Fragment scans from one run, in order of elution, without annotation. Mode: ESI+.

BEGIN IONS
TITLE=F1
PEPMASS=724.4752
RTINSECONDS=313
182.056 7
185.046 7
247.197 8
270.195 7
299.139 9
329.198 7
336.987 7
380.675 7
426.073 7
437.111 6
437.193 100
438.192 30
439.190 11
441.198 9
462.120 7
477.397 7
481.881 8
543.862 7
END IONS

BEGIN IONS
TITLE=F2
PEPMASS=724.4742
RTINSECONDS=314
173.078 5
198.970 6
274.832 7
288.326 6
315.138 7
321.165 7
365.047 5
424.938 6
432.019 8
435.229 6
437.192 100
438.198 20
439.199 13
441.294 5
449.980 7
492.136 6
578.081 8
609.740 5
END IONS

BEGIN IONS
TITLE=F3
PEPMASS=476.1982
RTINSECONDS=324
135.080 17
155.110 11
202.035 10
213.966 26
231.978 9
248.026 11
262.967 10
281.135 10
319.194 16
319.244 14
320.188 16
335.162 24
337.204 100
338.207 15
338.241 14
355.223 12
362.991 9
387.113 13
END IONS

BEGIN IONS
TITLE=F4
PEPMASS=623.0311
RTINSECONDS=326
169.084 22
210.087 21
245.052 23
265.277 21
331.145 21
339.304 21
342.909 23
367.172 21
409.175 21
437.197 51
437.294 23
520.187 25
521.166 21
536.153 37
547.795 21
602.208 21
621.239 23
623.040 100
END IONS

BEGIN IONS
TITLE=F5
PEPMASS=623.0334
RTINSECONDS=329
128.072 29
289.959 31
334.932 31
337.260 31
338.302 32
359.244 30
382.963 36
428.061 30
441.243 32
464.280 38
494.012 29
506.053 31
528.114 30
540.006 83
540.996 37
558.015 35
603.131 47
623.035 100
END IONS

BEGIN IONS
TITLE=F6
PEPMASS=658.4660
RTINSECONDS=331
76.971 5
140.065 4
175.029 5
212.068 5
244.263 100
245.265 29
371.776 5
373.192 5
386.917 5
414.212 5
437.188 16
438.204 7
487.982 4
492.925 5
522.869 5
545.086 5
563.184 5
593.823 5
END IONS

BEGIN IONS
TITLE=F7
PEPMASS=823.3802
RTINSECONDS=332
182.196 14
201.081 10
201.117 14
281.145 10
302.151 13
336.862 12
371.251 13
409.263 11
411.278 14
413.929 14
435.832 13
437.189 100
438.200 37
438.383 10
453.162 10
627.164 11
628.932 11
721.361 11
END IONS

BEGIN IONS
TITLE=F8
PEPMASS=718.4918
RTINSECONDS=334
119.087 7
149.133 6
184.071 13
265.258 6
273.209 6
283.282 11
291.036 7
302.304 12
304.284 100
305.288 32
308.165 7
340.297 6
341.203 6
378.092 6
415.196 7
437.192 22
438.201 6
577.525 6
END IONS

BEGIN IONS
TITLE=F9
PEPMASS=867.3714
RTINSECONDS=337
437.192 3
453.167 100
453.234 3
454.172 29
455.167 14
456.169 3
END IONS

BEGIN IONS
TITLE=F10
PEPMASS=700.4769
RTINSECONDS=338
97.068 7
135.079 15
184.073 100
185.075 7
251.961 8
268.262 27
269.265 12
286.272 55
287.276 7
288.281 12
289.201 7
340.135 8
340.968 8
402.874 8
415.201 7
437.195 27
499.070 8
513.948 7
END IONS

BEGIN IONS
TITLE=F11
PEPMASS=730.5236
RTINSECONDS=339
134.078 8
184.071 16
217.108 7
300.291 9
301.291 8
309.251 8
313.317 9
316.320 100
318.294 20
319.297 11
338.312 9
437.191 20
438.194 8
439.205 12
460.970 8
464.309 8
492.418 8
585.376 9
END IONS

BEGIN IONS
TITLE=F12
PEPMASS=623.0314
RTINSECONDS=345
171.099 21
184.071 39
215.139 20
235.095 21
245.133 24
309.234 20
335.074 23
342.185 22
415.966 22
421.225 30
437.199 35
475.206 22
475.986 22
476.021 20
477.992 22
540.011 51
620.709 23
623.028 100
END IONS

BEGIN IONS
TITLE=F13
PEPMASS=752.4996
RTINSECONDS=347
129.046 8
204.176 6
235.000 8
301.284 7
317.319 6
333.199 6
336.221 6
337.229 7
359.168 7
370.295 9
387.050 8
418.244 6
437.036 9
437.195 100
438.195 35
439.179 12
495.135 7
648.134 6
END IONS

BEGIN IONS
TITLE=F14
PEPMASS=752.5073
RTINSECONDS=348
129.052 8
129.136 8
184.072 18
188.111 9
247.129 8
252.097 8
259.091 9
289.286 9
337.110 21
338.297 18
339.238 11
437.193 100
437.257 9
437.481 11
438.191 60
441.281 8
453.156 8
655.498 10
END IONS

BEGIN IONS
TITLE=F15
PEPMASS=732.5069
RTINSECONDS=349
171.934 14
175.121 16
184.073 60
300.280 17
301.295 17
314.944 13
316.321 100
317.324 28
318.298 97
319.304 26
321.229 12
336.243 18
339.300 18
382.360 14
419.192 13
436.380 14
437.193 37
438.198 24
END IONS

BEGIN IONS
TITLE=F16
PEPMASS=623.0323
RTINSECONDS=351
109.033 37
119.083 30
184.068 33
207.024 35
229.057 32
282.288 53
292.197 27
334.081 31
340.678 31
420.075 30
437.192 60
475.996 40
477.994 67
498.369 30
520.450 29
540.007 73
603.116 30
623.029 100
END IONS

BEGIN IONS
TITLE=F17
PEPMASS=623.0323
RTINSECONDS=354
168.000 22
224.108 20
226.866 32
242.299 28
248.038 24
309.241 22
331.224 21
331.958 28
361.304 21
403.198 25
438.202 22
455.995 28
464.314 21
467.193 25
476.008 23
540.994 43
589.173 21
623.034 100
END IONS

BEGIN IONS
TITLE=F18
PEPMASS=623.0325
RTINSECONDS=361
119.085 25
125.991 24
140.143 23
149.133 27
193.092 26
247.923 33
264.278 41
282.284 25
283.027 23
346.134 26
351.975 25
411.962 24
413.962 27
478.015 36
478.994 26
540.004 60
621.036 27
623.036 100
END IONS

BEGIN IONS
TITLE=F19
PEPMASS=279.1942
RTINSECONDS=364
103.018 13
107.085 13
121.034 13
121.049 18
124.075 15
133.068 33
149.023 100
154.947 15
157.062 19
164.920 12
165.058 15
178.085 14
189.001 15
191.082 15
193.089 13
197.998 14
218.064 12
232.066 14
END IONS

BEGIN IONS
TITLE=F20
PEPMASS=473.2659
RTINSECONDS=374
104.110 5
164.005 6
175.152 4
177.115 5
243.291 5
246.182 5
313.273 10
329.984 4
335.266 4
353.300 4
355.928 6
383.025 5
415.218 14
433.231 100
433.293 10
434.245 6
451.689 4
471.331 4
END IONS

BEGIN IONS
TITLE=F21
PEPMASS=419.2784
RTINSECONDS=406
118.085 9
119.135 10
121.023 8
122.038 10
133.090 8
142.063 9
155.073 9
172.952 8
190.082 8
207.032 8
212.077 9
215.089 9
258.049 8
270.277 8
294.154 10
384.439 9
402.995 8
419.276 100
END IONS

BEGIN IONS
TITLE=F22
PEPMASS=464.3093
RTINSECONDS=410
93.064 21
98.981 24
115.086 22
124.958 20
134.087 21
184.074 34
186.083 22
188.094 23
211.102 20
213.114 26
223.050 20
223.135 26
258.043 20
264.272 24
294.315 29
295.307 38
313.338 21
464.311 100
END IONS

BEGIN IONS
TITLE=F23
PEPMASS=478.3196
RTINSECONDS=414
95.086 10
97.101 8
129.141 9
134.981 7
201.064 8
209.097 7
217.225 7
321.682 7
329.190 8
341.306 8
345.232 7
359.270 10
391.037 7
420.258 8
423.299 8
459.342 10
463.335 13
478.322 100
END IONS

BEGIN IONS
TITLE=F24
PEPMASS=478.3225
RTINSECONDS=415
129.069 7
147.110 9
151.103 7
216.938 7
223.074 7
234.154 7
259.940 9
293.210 8
307.241 7
310.308 7
312.163 7
331.210 7
341.307 16
358.244 7
377.223 7
377.335 7
470.209 8
478.320 100
END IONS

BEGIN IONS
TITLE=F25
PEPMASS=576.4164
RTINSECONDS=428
112.015 18
120.964 19
149.138 20
184.074 18
189.091 19
195.011 20
224.111 26
270.318 45
271.320 19
277.216 20
310.301 18
311.149 20
311.251 17
319.220 17
321.245 19
333.235 19
343.208 20
576.417 100
END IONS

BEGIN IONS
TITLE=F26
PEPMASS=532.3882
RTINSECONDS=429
98.989 29
104.104 23
132.102 24
184.071 24
193.006 25
194.054 22
198.046 24
229.189 22
251.968 22
270.042 27
270.315 50
314.263 22
363.347 27
391.317 26
457.355 25
474.295 25
477.232 33
532.388 100
END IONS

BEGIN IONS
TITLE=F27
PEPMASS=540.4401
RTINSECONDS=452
133.085 100
151.093 10
155.006 22
169.086 14
177.110 17
197.080 16
239.151 21
245.114 11
264.277 10
270.277 79
270.337 14
271.282 25
283.176 12
297.167 17
305.216 10
327.201 24
330.356 9
396.352 15
END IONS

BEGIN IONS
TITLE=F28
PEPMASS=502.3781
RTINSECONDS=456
121.063 23
133.087 23
184.072 29
219.146 21
226.256 38
233.158 30
258.030 24
264.087 21
264.262 21
268.303 22
280.239 24
306.855 22
316.127 27
339.224 29
441.369 22
466.369 21
481.309 23
502.377 100
END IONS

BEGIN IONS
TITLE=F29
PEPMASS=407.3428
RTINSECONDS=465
101.058 8
134.085 9
135.118 9
150.018 8
161.058 8
184.072 22
184.108 10
195.002 11
215.170 8
225.981 8
243.235 10
263.235 10
268.176 9
270.270 8
323.142 7
349.210 9
405.323 8
407.341 100
END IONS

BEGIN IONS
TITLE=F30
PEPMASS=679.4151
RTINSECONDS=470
184.071 49
186.066 8
240.160 8
251.217 7
262.181 8
292.299 8
316.151 8
325.210 9
375.281 8
379.287 11
434.211 12
473.246 9
527.333 8
537.479 11
581.242 16
582.240 10
637.301 14
679.413 100
END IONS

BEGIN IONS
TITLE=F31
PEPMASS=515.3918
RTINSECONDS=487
92.009 6
124.084 6
159.004 5
184.071 4
202.108 7
204.074 6
238.104 4
255.288 6
263.196 6
283.326 5
284.314 5
301.147 5
333.130 4
413.275 4
436.343 5
512.558 6
513.332 4
515.393 100
END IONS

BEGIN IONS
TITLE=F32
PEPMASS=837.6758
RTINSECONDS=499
116.917 5
141.140 6
160.988 7
176.048 7
184.073 100
185.077 27
204.085 13
207.992 5
256.261 6
283.035 6
421.331 5
482.531 6
578.533 6
579.548 6
778.553 7
778.624 6
835.676 6
837.670 7
END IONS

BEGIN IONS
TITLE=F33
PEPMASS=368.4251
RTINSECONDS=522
95.088 15
109.064 13
109.097 12
162.137 9
173.132 12
175.139 12
184.071 14
187.152 12
247.247 10
295.143 9
296.336 7
297.329 10
320.157 10
324.336 9
353.326 12
366.325 8
366.399 8
368.424 100
END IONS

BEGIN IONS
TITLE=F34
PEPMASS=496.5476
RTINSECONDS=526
134.996 14
168.034 15
193.117 13
226.253 13
229.184 13
240.267 19
254.290 13
258.285 19
259.284 14
270.281 19
282.318 20
309.284 13
353.346 13
478.531 22
479.567 14
481.336 16
494.566 42
496.548 100
END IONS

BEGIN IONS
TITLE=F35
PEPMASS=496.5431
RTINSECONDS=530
120.041 15
127.107 13
141.126 14
216.929 15
240.200 19
240.262 21
244.266 16
254.290 31
270.279 42
288.286 14
366.198 18
428.967 15
435.334 14
446.398 16
478.539 18
494.441 13
494.556 48
496.542 100
END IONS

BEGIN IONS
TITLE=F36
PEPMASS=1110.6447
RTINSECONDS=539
226.950 3
326.057 4
417.252 9
473.316 100
474.321 30
475.320 15
490.352 3
491.349 7
492.357 6
494.569 7
495.301 37
496.304 6
621.309 17
621.410 4
622.318 9
623.320 7
643.290 13
780.539 3
END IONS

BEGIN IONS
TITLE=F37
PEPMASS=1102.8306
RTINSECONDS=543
196.123 3
334.252 3
343.292 3
455.720 2
476.450 3
479.323 4
479.368 3
480.080 3
480.513 3
481.350 3
482.529 100
482.657 3
483.378 3
483.534 45
484.534 13
485.364 4
621.341 3
643.284 3
END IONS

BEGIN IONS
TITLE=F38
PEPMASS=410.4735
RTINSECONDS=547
132.101 14
165.120 6
184.073 9
185.081 6
186.223 6
187.223 7
189.020 5
257.290 7
264.267 10
264.307 6
265.274 10
268.287 5
311.914 5
332.789 7
407.657 7
407.717 5
408.358 6
410.472 100
END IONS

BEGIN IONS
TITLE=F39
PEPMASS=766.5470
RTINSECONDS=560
95.087 4
120.965 10
145.995 6
156.898 4
164.009 12
184.072 100
185.075 22
186.077 12
313.274 5
339.291 4
402.317 4
537.474 4
625.512 11
626.519 5
627.532 8
719.478 4
763.584 4
764.609 5
END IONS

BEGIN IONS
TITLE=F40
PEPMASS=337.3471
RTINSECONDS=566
95.090 62
107.089 68
111.119 88
125.140 99
130.124 88
135.123 100
143.119 66
148.086 75
151.091 75
165.125 61
170.102 73
174.060 58
217.161 58
224.207 77
267.123 62
267.149 64
284.247 57
329.169 58
END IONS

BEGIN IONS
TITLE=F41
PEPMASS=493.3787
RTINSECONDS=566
207.823 14
228.270 15
254.290 22
270.323 14
282.322 23
290.257 14
322.303 14
348.364 13
405.326 75
406.338 25
433.329 72
433.377 24
435.422 19
451.333 100
452.334 19
478.543 20
491.282 14
493.381 14
END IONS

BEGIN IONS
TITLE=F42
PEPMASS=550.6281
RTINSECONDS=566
156.149 4
168.111 3
184.076 3
277.134 3
298.356 3
309.276 3
436.497 3
464.533 4
465.532 4
491.445 3
492.538 5
510.542 3
514.919 3
519.553 3
522.047 3
534.562 4
548.421 3
550.628 100
END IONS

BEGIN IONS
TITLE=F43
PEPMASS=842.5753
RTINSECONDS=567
132.943 7
184.074 100
184.103 9
196.064 7
214.134 7
219.178 14
341.310 7
361.357 7
432.387 7
482.539 16
483.553 8
502.349 8
510.580 8
660.583 7
723.491 9
782.592 8
782.647 8
840.680 7
END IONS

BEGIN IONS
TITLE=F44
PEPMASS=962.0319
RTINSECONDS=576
155.167 11
233.179 11
285.183 10
385.035 12
480.524 33
482.529 100
483.250 11
483.386 11
483.537 46
485.539 11
494.362 12
496.392 17
496.561 11
510.531 12
510.560 11
522.596 38
523.608 11
592.048 12
END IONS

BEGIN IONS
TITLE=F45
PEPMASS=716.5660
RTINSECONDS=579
164.010 15
184.072 100
252.271 14
254.248 12
264.270 49
265.268 31
272.259 13
282.274 19
506.491 23
507.497 13
518.496 39
519.492 12
520.499 20
521.509 13
536.505 22
575.502 22
576.506 12
577.521 16
END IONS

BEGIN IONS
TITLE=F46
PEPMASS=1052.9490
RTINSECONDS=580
110.069 4
173.083 4
184.068 4
189.162 3
195.130 5
233.158 4
472.312 4
482.520 5
498.352 5
521.598 4
522.597 100
523.601 46
524.601 10
530.438 4
670.464 5
763.584 4
783.564 5
802.230 6
END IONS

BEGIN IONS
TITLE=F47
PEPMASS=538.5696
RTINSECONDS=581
127.049 24
142.154 51
150.091 22
156.173 19
158.147 24
166.091 22
215.133 19
241.159 20
256.305 24
267.155 23
282.279 20
282.316 34
382.403 72
394.445 25
396.417 27
492.552 26
520.542 20
536.572 100
END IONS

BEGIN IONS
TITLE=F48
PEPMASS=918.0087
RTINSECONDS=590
150.128 6
313.307 7
435.357 6
436.460 6
438.504 100
439.507 17
440.506 7
441.496 7
454.496 7
480.512 12
481.518 7
482.529 17
483.527 6
520.402 6
522.600 56
523.598 32
540.540 6
782.553 7
END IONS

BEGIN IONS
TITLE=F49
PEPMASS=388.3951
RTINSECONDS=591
123.114 13
124.073 11
133.100 10
149.023 12
149.126 11
150.104 11
152.112 10
193.048 12
244.978 9
246.193 11
256.265 9
286.307 12
296.334 9
301.731 11
310.116 10
329.145 9
346.165 12
388.394 100
END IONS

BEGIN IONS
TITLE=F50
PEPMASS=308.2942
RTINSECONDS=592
100.114 9
109.093 9
121.063 8
123.074 7
124.073 8
136.109 7
149.136 7
151.152 10
165.112 8
198.076 7
207.123 14
208.106 8
221.119 8
236.111 7
237.206 9
237.892 7
250.078 10
308.295 100
END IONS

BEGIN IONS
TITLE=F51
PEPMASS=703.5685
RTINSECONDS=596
124.999 5
184.074 100
185.076 9
264.272 20
265.265 9
265.269 9
266.277 4
279.265 4
283.280 5
308.305 5
339.292 29
340.298 4
364.264 5
520.515 7
682.555 5
701.426 7
701.564 5
701.623 4
END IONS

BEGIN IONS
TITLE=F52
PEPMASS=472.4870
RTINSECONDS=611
98.105 12
124.091 11
133.065 12
187.106 12
205.200 14
210.150 11
230.253 11
258.285 11
259.280 13
287.179 11
296.340 13
296.703 18
317.177 13
389.349 12
470.308 19
470.428 47
470.456 27
472.488 100
END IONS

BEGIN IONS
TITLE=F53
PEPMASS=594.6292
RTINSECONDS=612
237.249 8
252.264 12
253.273 10
258.887 8
263.855 13
264.269 100
265.271 17
266.272 15
282.275 28
286.320 8
292.303 18
310.317 9
480.508 8
482.529 10
483.516 8
492.556 10
537.583 9
592.598 9
END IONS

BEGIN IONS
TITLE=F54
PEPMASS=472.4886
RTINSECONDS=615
124.936 8
131.085 9
133.068 12
134.071 7
153.095 9
190.110 8
207.136 11
316.230 8
320.309 7
345.185 7
429.405 8
432.425 8
442.039 7
470.316 8
470.381 9
470.438 11
470.559 8
472.488 100
END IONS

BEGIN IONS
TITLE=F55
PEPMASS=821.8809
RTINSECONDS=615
65.968 14
144.118 17
158.161 13
164.016 11
170.089 11
184.073 31
229.151 11
244.179 16
286.177 12
288.197 34
482.528 12
522.594 25
523.604 51
524.612 17
536.579 100
537.581 65
537.679 13
818.639 12
END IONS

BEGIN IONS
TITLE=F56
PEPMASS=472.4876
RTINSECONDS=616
133.067 6
151.131 6
264.263 6
265.207 6
268.255 7
287.188 6
299.167 7
301.182 8
312.168 8
320.304 9
321.298 6
359.354 8
397.401 6
414.368 7
418.054 7
470.377 8
470.437 28
472.491 100
END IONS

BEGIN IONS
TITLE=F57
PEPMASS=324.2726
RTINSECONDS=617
100.022 8
112.022 9
121.107 7
146.076 8
169.111 6
175.111 8
179.140 8
181.055 7
207.142 8
210.133 7
221.187 9
250.308 6
252.101 6
277.829 7
280.114 7
280.806 9
282.314 6
324.269 100
END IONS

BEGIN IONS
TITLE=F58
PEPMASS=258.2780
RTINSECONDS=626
88.975 17
146.057 11
147.068 35
158.052 13
162.050 15
171.088 13
175.063 100
176.140 11
184.092 11
186.063 13
188.070 20
189.107 11
203.089 10
214.090 11
215.097 11
215.155 18
216.125 11
238.118 13
END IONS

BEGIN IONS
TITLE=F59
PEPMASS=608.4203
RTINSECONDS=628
111.114 15
124.089 14
133.086 16
142.129 16
207.098 13
217.103 15
252.274 13
273.249 13
283.314 14
287.133 17
310.320 14
322.253 14
394.248 13
520.587 16
591.502 13
605.510 19
606.643 25
608.422 100
END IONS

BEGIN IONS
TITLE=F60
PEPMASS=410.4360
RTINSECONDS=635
101.116 8
102.092 9
110.107 8
133.106 8
158.153 8
186.185 10
187.183 7
196.215 9
201.157 7
214.223 9
242.260 9
284.294 7
356.349 9
381.005 8
399.797 9
407.970 13
408.320 9
410.438 100
END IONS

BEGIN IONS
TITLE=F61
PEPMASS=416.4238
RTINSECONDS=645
111.112 8
118.065 8
137.107 9
152.084 8
152.124 8
166.122 8
173.158 9
210.043 9
221.230 11
225.120 12
236.147 8
245.154 8
311.211 8
343.306 9
360.265 8
366.087 8
377.192 9
416.421 100
END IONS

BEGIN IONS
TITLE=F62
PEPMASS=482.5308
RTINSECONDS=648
214.247 2
226.255 7
228.230 2
230.250 3
240.269 4
254.285 21
255.289 7
256.268 4
258.279 13
259.284 3
282.312 4
286.310 3
310.349 2
464.521 13
465.522 4
480.517 14
480.549 27
482.529 100
END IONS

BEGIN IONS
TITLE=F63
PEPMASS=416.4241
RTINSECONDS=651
108.045 3
118.085 3
124.080 3
152.119 2
163.146 2
166.094 2
177.107 2
184.981 2
258.135 3
289.106 3
316.204 2
318.180 2
334.074 2
336.892 3
359.232 3
371.297 2
373.276 2
416.424 100
END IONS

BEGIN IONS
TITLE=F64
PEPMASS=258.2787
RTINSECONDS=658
103.066 16
122.072 12
133.041 16
136.087 16
142.150 11
146.062 22
147.069 15
157.089 11
163.105 12
173.122 13
175.062 100
176.070 11
176.105 14
183.071 11
183.954 17
185.115 15
215.138 13
243.070 11
END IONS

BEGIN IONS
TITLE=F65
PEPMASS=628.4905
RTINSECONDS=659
109.079 10
152.082 8
172.117 9
252.068 8
255.291 8
260.167 11
276.148 9
299.057 15
311.310 11
313.268 9
337.162 8
353.364 9
371.332 9
461.752 8
466.540 10
560.501 100
561.510 37
562.510 11
END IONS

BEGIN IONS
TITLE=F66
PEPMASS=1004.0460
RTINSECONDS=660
466.535 100
467.537 36
468.545 10
END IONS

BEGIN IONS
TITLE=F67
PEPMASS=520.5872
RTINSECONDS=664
101.108 6
135.135 5
162.109 5
172.796 7
252.308 8
253.304 7
264.199 5
264.309 100
265.309 18
282.320 18
283.330 5
285.276 5
317.275 7
481.884 5
498.170 6
499.564 5
499.844 6
504.580 5
END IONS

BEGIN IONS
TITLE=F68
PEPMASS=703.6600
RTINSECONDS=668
111.153 9
134.096 8
135.162 9
184.131 100
279.308 7
290.082 8
313.360 7
339.392 32
482.688 9
510.732 8
590.721 8
607.585 9
654.677 8
663.655 11
664.798 9
685.654 15
686.655 13
701.635 13
END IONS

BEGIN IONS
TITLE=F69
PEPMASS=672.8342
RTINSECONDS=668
124.122 13
147.168 15
177.180 13
183.112 14
199.039 17
283.346 12
335.290 11
349.299 13
412.485 11
466.680 11
467.698 12
469.941 12
511.717 12
600.741 12
629.221 12
654.815 11
670.778 11
672.833 100
END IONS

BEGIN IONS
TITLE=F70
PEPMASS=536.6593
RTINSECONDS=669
124.103 3
212.233 2
237.298 2
252.308 10
256.301 8
257.310 4
264.309 100
265.314 16
266.323 3
271.218 2
278.724 2
282.322 14
283.334 3
284.340 9
286.356 6
520.660 3
534.642 4
536.658 58
END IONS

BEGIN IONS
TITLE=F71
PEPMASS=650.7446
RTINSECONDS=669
97.114 4
111.102 4
121.123 5
146.811 4
156.161 4
158.100 4
252.310 23
264.309 100
265.312 32
266.324 8
282.323 21
292.342 6
368.445 7
385.220 4
520.659 6
539.685 5
614.729 4
632.737 8
END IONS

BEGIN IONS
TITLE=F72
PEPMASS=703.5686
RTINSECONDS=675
97.068 9
163.145 9
166.098 8
183.122 9
184.073 100
189.088 9
200.202 8
207.127 11
213.093 9
226.946 11
239.101 13
280.266 8
315.182 9
339.288 37
364.284 8
467.685 9
482.966 10
701.639 12
END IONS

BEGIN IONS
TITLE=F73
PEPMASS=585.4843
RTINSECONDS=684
124.085 7
153.165 6
176.101 7
301.302 6
303.229 28
304.227 10
305.246 16
310.305 9
311.299 5
312.300 8
415.176 5
520.509 6
551.827 6
567.547 5
582.584 12
583.530 7
583.577 12
585.485 100
END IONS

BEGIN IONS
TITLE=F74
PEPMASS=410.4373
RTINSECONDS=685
127.114 44
145.102 31
149.021 33
158.153 100
159.156 28
187.109 31
228.236 29
231.144 29
251.113 42
261.137 29
266.068 27
268.294 36
281.128 46
285.293 25
343.230 30
344.254 42
365.198 33
408.339 26
END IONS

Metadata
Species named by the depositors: Pseudomonas aeruginosa group
Instrument: maXis
Material: sputum culture in artificial CF medium
Setting: pH 85
Health: cystic fibrosis
Project: WinCF pH Experiments
Keywords: cystic fibrosis
MassIVE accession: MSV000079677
